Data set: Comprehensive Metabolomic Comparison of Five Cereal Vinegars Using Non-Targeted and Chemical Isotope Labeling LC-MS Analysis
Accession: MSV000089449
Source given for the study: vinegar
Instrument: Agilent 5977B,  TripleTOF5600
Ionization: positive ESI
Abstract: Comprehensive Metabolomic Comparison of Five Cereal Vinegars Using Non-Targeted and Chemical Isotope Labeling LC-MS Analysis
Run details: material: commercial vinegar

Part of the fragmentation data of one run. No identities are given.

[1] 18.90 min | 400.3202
355.110 100, 382.336 69, 280.088 59, 270.235 58, 218.104 39, 364.313 34, 149.133 32, 241.099 27, 359.172 17, 94.068 9

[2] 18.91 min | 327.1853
98.985 100, 251.043 62, 168.098 36, 152.062 30, 174.996 26, 215.034 21, 80.975 18, 281.164 16, 249.130 15, 157.103 15, 95.085 11, 233.038 7, 228.092 7, 95.091 7, 168.042 6, 100.038 6, 69.073 6, 249.154 4, 79.051 2, 57.073 2

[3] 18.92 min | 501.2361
333.179 100, 351.187 26, 207.079 10, 369.196 7, 351.170 6, 72.083 3

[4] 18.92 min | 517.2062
349.144 100, 267.066 82, 517.206 82, 253.053 46, 367.148 31, 385.178 14, 211.142 8, 197.033 5

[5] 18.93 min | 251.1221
235.106 100, 195.074 55, 159.010 41, 55.056 29, 84.953 24, 129.072 22, 91.056 19, 81.077 18, 159.016 16, 77.037 11, 93.068 6

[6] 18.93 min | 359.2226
155.082 100, 191.108 100, 341.181 96, 341.196 45, 164.114 41, 123.110 36, 341.164 30, 313.094 14, 117.074 9, 111.048 8

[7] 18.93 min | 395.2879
377.267 100, 377.291 57, 377.224 38, 289.182 25, 220.137 22, 72.082 19, 147.083 18, 360.250 9

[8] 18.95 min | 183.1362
56.943 100, 55.935 50, 97.963 44, 115.052 38, 98.983 35, 80.978 24, 77.036 21, 89.037 17, 67.936 15, 72.934 13, 167.059 11, 156.081 11, 140.059 11, 77.042 10, 100.933 9, 96.936 9, 80.973 8, 137.957 5, 51.943 3

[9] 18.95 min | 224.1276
192.000 100, 208.032 77, 96.938 12, 73.052 11, 190.030 11, 207.038 10, 163.969 9, 190.996 8, 176.980 8, 161.953 6, 178.950 5, 210.014 3, 137.959 3, 56.950 3, 67.053 2, 224.129 2, 164.971 2, 160.948 2, 134.019 1, 104.986 1, 96.046 1, 84.965 1

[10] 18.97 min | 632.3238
308.215 100, 326.228 58, 514.219 18, 183.117 11, 177.126 11, 262.217 10, 555.303 9, 86.099 7, 152.101 7

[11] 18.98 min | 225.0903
209.031 100, 192.998 99, 164.962 14, 73.048 12, 120.995 10, 81.070 8, 191.018 7, 179.088 6, 77.045 4, 167.073 3, 51.024 2

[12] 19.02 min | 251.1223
195.071 100, 131.083 64, 98.986 59, 233.087 48, 81.071 39, 235.090 38, 55.058 32, 235.105 24, 119.017 24, 59.054 19, 223.100 19, 83.085 11, 72.960 11, 56.969 9, 159.017 8, 134.999 7, 119.078 7, 110.974 7

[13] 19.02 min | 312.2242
167.057 100, 276.199 83, 109.104 39, 119.093 27, 93.075 24, 133.102 23, 128.063 23, 208.038 22, 195.050 21, 123.077 17, 121.096 17, 120.083 16, 94.072 15, 81.072 14, 152.112 6, 149.090 6, 145.095 6, 118.075 5, 67.052 4, 55.058 4

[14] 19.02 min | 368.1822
368.186 100, 332.158 46, 251.106 19, 252.092 15, 212.066 14, 101.061 13, 183.099 13, 81.076 9, 121.064 5, 182.049 3, 181.051 3, 96.043 2

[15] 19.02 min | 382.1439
266.055 100, 266.070 35, 295.188 27, 238.081 25, 164.111 20, 222.041 16, 220.081 16, 196.014 15, 139.991 13, 55.936 10, 151.988 7

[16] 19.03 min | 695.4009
367.180 100, 695.404 89, 251.091 17, 331.158 16, 211.064 8, 367.230 8, 349.172 4, 677.377 3, 349.164 3, 331.139 2, 262.080 1, 211.046 1

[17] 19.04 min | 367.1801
211.065 100, 331.160 89, 251.095 69, 349.163 41, 223.096 26, 181.052 24, 262.085 21, 195.071 20, 237.070 17, 280.093 12, 221.085 12, 167.041 9, 165.051 9, 136.988 9, 220.133 8, 119.013 8, 110.976 8, 84.959 7, 139.008 6, 275.108 6, 349.188 3, 313.141 3

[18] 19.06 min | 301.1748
86.098 100, 301.175 55, 283.200 43, 166.078 33, 127.007 29, 118.123 14, 95.085 12, 85.067 12, 81.076 6

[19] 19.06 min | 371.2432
266.997 100, 73.048 43, 250.966 43, 355.070 28, 281.055 26, 265.022 14, 248.987 12, 129.056 11, 222.937 10, 178.964 8, 268.975 8, 206.993 7, 191.001 6, 133.012 6, 111.046 6, 207.028 5, 71.085 5, 285.010 4, 101.063 3, 317.209 3, 205.011 3, 149.048 3

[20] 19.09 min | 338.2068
293.109 100, 221.129 71, 338.202 64, 320.182 31, 293.154 30, 247.054 27, 151.085 16, 302.214 15, 284.210 15, 320.271 8, 320.128 8, 147.115 5, 101.059 4

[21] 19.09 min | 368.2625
101.058 100, 149.028 26, 332.152 13, 212.079 10, 55.057 5

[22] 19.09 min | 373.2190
268.996 100, 252.963 53, 357.066 52, 267.008 44, 283.041 37, 357.085 36, 75.044 23, 267.987 18, 250.990 18, 281.041 17, 73.048 15, 268.001 15, 283.063 11, 269.020 11, 250.959 11, 192.992 9, 319.155 8, 133.009 8, 207.000 6, 74.051 6, 266.986 5, 267.022 5

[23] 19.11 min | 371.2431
266.999 100, 355.073 46, 250.969 45, 281.049 21, 73.048 18, 248.986 11, 371.241 11, 265.023 10, 207.035 6, 222.939 6, 129.052 6, 147.068 5, 285.003 4, 335.220 4, 178.963 4, 268.971 4, 133.012 4, 222.924 3, 101.059 3, 190.994 3, 111.043 3, 353.219 3

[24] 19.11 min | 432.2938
432.293 100, 414.232 98, 326.113 87, 86.099 67, 372.190 46, 180.914 32

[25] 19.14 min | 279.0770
149.022 100, 201.043 12, 121.027 11, 65.040 6, 93.035 6, 205.075 5, 233.066 5, 154.081 2, 153.074 2, 171.032 2, 57.072 1, 77.039 1, 261.068 1, 151.052 1

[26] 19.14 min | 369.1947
369.192 100, 161.132 25, 263.133 24, 263.116 16, 263.143 8, 102.064 5

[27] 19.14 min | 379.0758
255.173 100, 288.026 24, 227.180 21, 214.022 20, 117.068 20, 72.087 20, 72.939 16, 288.001 16, 67.058 15, 157.061 12, 55.938 7, 198.016 7, 178.122 6

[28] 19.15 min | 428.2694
428.273 100, 392.238 4, 70.067 4

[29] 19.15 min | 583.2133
327.142 100, 191.066 27, 151.038 24, 144.100 16, 265.158 11, 163.075 8, 144.078 8, 257.199 5, 171.088 4, 137.065 4

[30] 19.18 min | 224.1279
208.031 100, 192.002 66, 165.983 18, 161.951 9, 134.010 8, 84.963 7, 73.048 6, 163.969 6, 150.061 6, 94.064 6, 208.056 5, 164.982 4, 67.938 4, 77.041 4, 134.017 4, 116.006 4, 190.991 3, 190.030 2, 136.928 1
